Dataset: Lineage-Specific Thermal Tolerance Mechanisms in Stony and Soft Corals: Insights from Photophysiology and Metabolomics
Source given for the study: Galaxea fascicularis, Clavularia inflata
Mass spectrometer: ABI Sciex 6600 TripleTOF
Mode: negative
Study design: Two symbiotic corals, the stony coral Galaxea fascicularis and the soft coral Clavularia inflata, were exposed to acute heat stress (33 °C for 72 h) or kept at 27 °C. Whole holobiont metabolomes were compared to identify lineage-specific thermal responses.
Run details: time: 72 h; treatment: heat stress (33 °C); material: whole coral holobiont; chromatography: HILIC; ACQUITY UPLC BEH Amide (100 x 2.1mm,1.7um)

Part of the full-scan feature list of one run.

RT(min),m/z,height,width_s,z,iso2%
6.20,607.472,1.2e6,5,-,-
6.20,587.476,1.1e6,6,-,-
6.20,886.467,1.1e6,5,2,-
6.20,1069.375,1.0e6,3,-,-
6.20,1124.812,1.0e6,5,-,-
6.20,374.005,1.0e6,7,-,-
6.20,792.484,9.9e5,5,-,-
6.20,190.010,9.7e5,6,-,-
6.20,106.986,9.5e5,7,-,-
6.20,1083.811,9.3e5,7,-,-
6.20,75.663,9.3e5,5,-,-
6.20,1117.891,9.2e5,3,-,-
6.20,1081.356,8.6e5,5,-,-
6.20,1128.777,8.0e5,6,-,-
6.20,1169.778,7.5e5,7,-,-
6.20,77.444,6.7e5,4,-,-
6.21,933.888,4.4e6,5,-,-
6.21,945.869,3.6e6,5,-,-
6.21,346.019,3.5e6,8,-,-
6.21,724.916,3.3e6,7,-,-
6.21,354.016,3.2e6,7,-,-
6.21,642.981,3.1e6,6,-,-
6.21,436.019,2.7e6,6,-,-
6.21,663.917,2.1e6,7,-,-
6.21,396.972,2.0e6,8,-,-
6.21,860.404,2.0e6,5,-,-
6.21,807.423,1.9e6,5,-,-
6.21,545.973,1.9e6,5,-,-
6.21,1047.868,1.8e6,6,-,-
6.21,736.897,1.8e6,7,-,-
6.21,272.013,1.7e6,7,-,-
6.21,1145.818,1.6e6,4,-,-
6.21,1014.881,1.6e6,7,-,-
6.21,1109.875,1.6e6,6,-,-
6.21,652.439,1.5e6,7,-,-
6.21,824.461,1.3e6,3,-,-
6.21,781.864,1.3e6,7,-,-
6.21,875.847,1.2e6,7,-,-
6.21,541.984,1.2e6,7,-,-
6.21,623.987,1.2e6,6,-,-
6.21,910.928,1.1e6,5,-,-
6.21,705.989,1.0e6,5,-,-
6.21,463.013,9.3e5,10,-,-
6.21,1059.848,8.9e5,7,-,-
6.21,116.972,8.8e5,7,-,-
6.21,811.385,8.5e5,7,2,-
6.22,122.022,1.8e6,10,-,-
6.22,1162.858,1.4e6,6,-,-
6.22,1096.885,1.3e6,5,-,-
6.22,748.877,1.2e6,7,-,-
6.22,459.980,8.5e5,8,-,-
6.22,936.844,7.7e5,10,-,-
6.23,516.952,4.2e6,9,-,-
6.23,451.984,1.2e6,9,-,-
6.23,474.941,1.2e6,3,-,-
6.23,295.974,7.2e5,3,-,-
6.23,311.969,7.0e5,3,-,-
6.24,352.945,2.9e6,3,-,-
6.24,392.938,1.2e6,2,-,-
6.24,270.943,1.1e6,10,-,-
6.24,162.960,9.3e5,3,-,-
6.24,156.912,6.1e5,130,-,-
6.25,367.112,8.4e5,2,-,-
6.27,236.114,2.2e6,3,-,-
6.27,89.015,1.9e6,33,-,-
6.27,299.006,1.0e6,50,-,-
6.27,310.151,8.9e5,3,-,-
6.27,72.993,5.3e5,33,-,-
6.27,92.033,5.2e5,118,-,-
6.27,121.041,5.1e5,132,-,-
6.28,122.000,5.9e5,99,-,-
6.28,163.043,4.6e5,3,-,-
6.30,115.040,1.0e6,15,-,-
6.32,171.068,6.9e5,107,-,-
6.32,159.043,6.3e5,34,-,-
6.33,103.004,8.6e5,15,-,-
6.33,182.047,6.1e5,37,-,-
6.33,242.080,5.2e5,4,-,-
6.35,91.030,7.4e6,11,-,-
6.37,116.929,5.2e6,8,-,-
6.37,168.028,2.6e6,5,-,-
6.37,172.062,2.5e6,5,1,-
6.37,128.035,1.9e6,7,-,-
6.37,250.031,1.7e6,5,-,-
6.37,102.056,1.3e6,5,-,-
6.37,104.035,1.1e6,18,-,-
6.37,267.072,9.6e5,3,-,-
6.37,332.034,6.4e5,5,-,-
6.37,414.037,5.8e5,5,-,-
6.37,184.063,5.1e5,35,-,-
6.37,132.057,5.1e5,113,-,-
6.37,185.058,4.7e5,32,-,-
6.39,133.041,5.0e5,106,-,-
6.42,280.104,1.0e6,3,-,-
6.42,101.024,7.2e5,67,-,-
6.42,221.067,6.0e5,5,-,-
6.43,214.049,4.3e6,3,1,-
6.44,87.009,2.2e6,9,-,-
6.44,159.031,6.8e5,38,-,-
6.45,106.041,6.3e6,19,-,-
